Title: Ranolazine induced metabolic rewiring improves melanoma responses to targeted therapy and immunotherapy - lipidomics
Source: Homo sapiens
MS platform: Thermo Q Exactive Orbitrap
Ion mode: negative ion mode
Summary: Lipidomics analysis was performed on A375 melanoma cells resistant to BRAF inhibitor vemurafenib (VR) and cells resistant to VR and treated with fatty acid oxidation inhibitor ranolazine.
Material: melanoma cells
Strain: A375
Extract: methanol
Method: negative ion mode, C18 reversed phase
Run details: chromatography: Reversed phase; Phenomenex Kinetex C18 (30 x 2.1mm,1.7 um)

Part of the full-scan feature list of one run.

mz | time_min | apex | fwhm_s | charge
501.2709 | 1.68 | 1.0e4 | 36 | -
538.6733 | 1.69 | 1.2e5 | 3 | 2
492.0578 | 1.69 | 1.2e5 | 3 | 1
606.0017 | 1.69 | 9.1e4 | 3 | 1
381.0470 | 1.69 | 6.1e4 | 3 | -
194.0817 | 1.69 | 5.6e4 | 17 | -
573.0432 | 1.69 | 4.5e4 | 2 | -
587.9908 | 1.69 | 4.2e4 | 3 | 1
510.0473 | 1.69 | 4.0e4 | 3 | -
570.0694 | 1.69 | 3.9e4 | 3 | -
646.0542 | 1.69 | 3.8e4 | 2 | -
572.0976 | 1.69 | 2.9e4 | 2 | -
329.2338 | 1.69 | 2.4e4 | 60 | -
586.0427 | 1.69 | 2.0e4 | 2 | -
977.1396 | 1.69 | 1.8e4 | 2 | -
572.0658 | 1.69 | 1.8e4 | 2 | -
471.2604 | 1.69 | 1.4e4 | 19 | -
230.9772 | 1.69 | 1.3e4 | 47 | -
163.0756 | 1.69 | 1.1e4 | 42 | -
361.2237 | 1.69 | 1.1e4 | 7 | -
369.1922 | 1.69 | 1.1e4 | 26 | -
403.2339 | 1.69 | 1.1e4 | 5 | -
443.2655 | 1.69 | 1.0e4 | 20 | -
397.2598 | 1.69 | 1.0e4 | 8 | -
240.0593 | 1.69 | 1.0e4 | 4 | -
461.2762 | 1.69 | 9.6e3 | 7 | -
475.2919 | 1.69 | 8.9e3 | 3 | -
223.0196 | 1.69 | 8.4e3 | 8 | -
309.2074 | 1.70 | 2.0e4 | 28 | -
277.1845 | 1.70 | 1.7e4 | 10 | -
617.2740 | 1.70 | 1.6e4 | 6 | -
512.0448 | 1.70 | 1.5e4 | 2 | -
299.0268 | 1.70 | 1.1e4 | 7 | -
373.2234 | 1.70 | 9.8e3 | 21 | -
517.3019 | 1.70 | 9.1e3 | 11 | -
243.1965 | 1.70 | 3.2e4 | 28 | -
219.9773 | 1.70 | 1.3e4 | 51 | -
399.3117 | 1.70 | 1.1e4 | 13 | -
389.2551 | 1.71 | 1.5e4 | 6 | -
391.1977 | 1.71 | 1.0e4 | 12 | -
417.2497 | 1.71 | 1.0e4 | 5 | -
401.2548 | 1.71 | 1.0e4 | 13 | -
383.2444 | 1.71 | 9.0e3 | 3 | -
526.6732 | 1.72 | 5.6e4 | 3 | 2
138.0549 | 1.72 | 9.3e3 | 4 | -
489.2500 | 1.72 | 1.3e4 | 13 | -
401.1819 | 1.72 | 1.1e4 | 20 | -
343.2492 | 1.73 | 1.4e4 | 34 | -
317.1245 | 1.73 | 1.1e4 | 8 | -
389.2187 | 1.73 | 9.8e3 | 3 | -
385.2236 | 1.73 | 9.3e3 | 2 | -
307.0780 | 1.73 | 8.7e3 | 4 | -
329.1973 | 1.74 | 9.3e3 | 6 | -
387.2392 | 1.74 | 9.6e3 | 6 | -
299.1139 | 1.74 | 9.5e3 | 15 | -
213.9080 | 1.74 | 9.3e3 | 6 | -
427.2341 | 1.74 | 8.4e3 | 3 | -
369.3012 | 1.74 | 8.1e3 | 3 | -
141.0545 | 1.75 | 1.5e4 | 6 | -
441.3224 | 1.75 | 8.9e3 | 7 | -
169.0975 | 1.75 | 8.7e3 | 2 | -
256.2000 | 1.76 | 3.6e4 | 21 | -
255.2466 | 1.76 | 1.7e4 | 5 | -
307.1921 | 1.76 | 1.5e4 | 8 | -
367.0456 | 1.76 | 1.3e4 | 2 | -
158.0813 | 1.76 | 1.0e4 | 13 | -
127.0752 | 1.76 | 8.7e3 | 4 | -
361.2427 | 1.77 | 9.9e3 | 6 | -
315.2543 | 1.78 | 5.4e4 | 15 | -
502.0814 | 1.78 | 5.4e4 | 3 | 1
212.9102 | 1.78 | 9.5e3 | 6 | -
397.2596 | 1.78 | 9.5e3 | 8 | -
348.2758 | 1.78 | 9.4e3 | 8 | -
182.9207 | 1.78 | 8.2e3 | 11 | -
471.2234 | 1.78 | 7.1e3 | 4 | -
235.9782 | 1.79 | 3.5e4 | 8 | -
390.2948 | 1.79 | 2.9e4 | 17 | -
1030.3545 | 1.79 | 1.3e4 | 2 | -
321.1741 | 1.79 | 8.4e3 | 3 | -
216.1238 | 1.79 | 7.6e3 | 3 | -
539.6812 | 1.79 | 3.0e4 | 4 | 2
399.2754 | 1.79 | 2.1e4 | 18 | -
383.2080 | 1.79 | 1.0e4 | 2 | -
139.0390 | 1.79 | 1.0e4 | 13 | -
283.2482 | 1.79 | 8.9e3 | 15 | -
279.1639 | 1.80 | 5.4e4 | 4 | -
355.2494 | 1.80 | 2.2e4 | 17 | -
431.1925 | 1.80 | 9.9e3 | 10 | -
313.0788 | 1.81 | 1.2e5 | 4 | -
315.0753 | 1.81 | 2.2e4 | 3 | -
298.0467 | 1.81 | 1.5e4 | 3 | -
593.1228 | 1.81 | 1.3e4 | 11 | -
235.1339 | 1.81 | 1.1e4 | 17 | -
501.1347 | 1.81 | 1.1e4 | 3 | -
443.2653 | 1.81 | 8.8e3 | 4 | -
297.0474 | 1.82 | 8.3e4 | 4 | -
314.0783 | 1.82 | 2.4e4 | 3 | -
323.1689 | 1.82 | 2.0e4 | 8 | -
299.0443 | 1.82 | 1.3e4 | 3 | -
412.3182 | 1.82 | 9.8e3 | 2 | -
